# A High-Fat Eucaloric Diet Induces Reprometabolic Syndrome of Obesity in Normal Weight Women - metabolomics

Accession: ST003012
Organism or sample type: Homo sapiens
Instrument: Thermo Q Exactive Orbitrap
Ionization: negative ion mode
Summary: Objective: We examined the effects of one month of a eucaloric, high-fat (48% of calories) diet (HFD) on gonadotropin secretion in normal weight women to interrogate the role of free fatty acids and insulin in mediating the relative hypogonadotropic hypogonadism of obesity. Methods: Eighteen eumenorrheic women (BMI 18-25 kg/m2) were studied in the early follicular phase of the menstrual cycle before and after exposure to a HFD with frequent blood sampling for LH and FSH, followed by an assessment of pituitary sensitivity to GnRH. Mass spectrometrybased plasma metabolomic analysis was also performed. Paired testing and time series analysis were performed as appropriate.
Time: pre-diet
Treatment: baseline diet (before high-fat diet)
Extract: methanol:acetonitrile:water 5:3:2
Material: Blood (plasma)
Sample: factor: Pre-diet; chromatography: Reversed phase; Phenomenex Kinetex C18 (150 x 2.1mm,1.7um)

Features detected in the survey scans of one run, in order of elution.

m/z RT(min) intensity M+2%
273.891 0.76 1.3e4 -
166.957 0.76 1.2e4 -
210.901 0.76 1.2e4 -
176.894 0.76 1.1e4 -
84.950 0.76 9.7e3 -
116.923 0.77 2.4e4 -
195.905 0.77 1.7e5 -
192.911 0.77 5.9e4 -
294.831 0.77 1.8e4 -
180.965 0.77 1.7e4 -
236.992 0.77 1.3e4 -
288.899 0.77 1.2e4 -
161.056 0.77 1.0e4 -
158.892 0.78 6.7e4 -
169.080 0.78 2.2e4 -
167.107 0.78 2.0e4 -
174.986 0.78 1.4e4 -
133.922 0.78 1.3e4 -
199.170 0.78 1.1e4 -
138.889 0.78 1.1e4 -
222.955 0.78 9.4e3 -
166.993 0.78 9.0e3 -
132.922 0.79 1.1e5 -
168.910 0.79 2.4e4 -
211.097 0.79 1.8e4 -
187.874 0.79 1.3e4 -
116.961 0.80 1.6e4 -
147.040 0.80 9.3e3 -
226.075 0.81 3.0e4 -
142.061 0.81 1.8e4 -
212.090 0.81 1.0e4 -
168.077 0.84 2.5e5 -
96.976 0.84 1.2e5 -
174.946 0.84 7.5e4 -
152.938 0.84 6.7e4 -
240.871 0.84 6.3e4 -
130.956 0.84 4.4e4 -
237.871 0.84 4.0e4 -
96.983 0.84 3.9e4 -
170.079 0.84 2.3e4 -
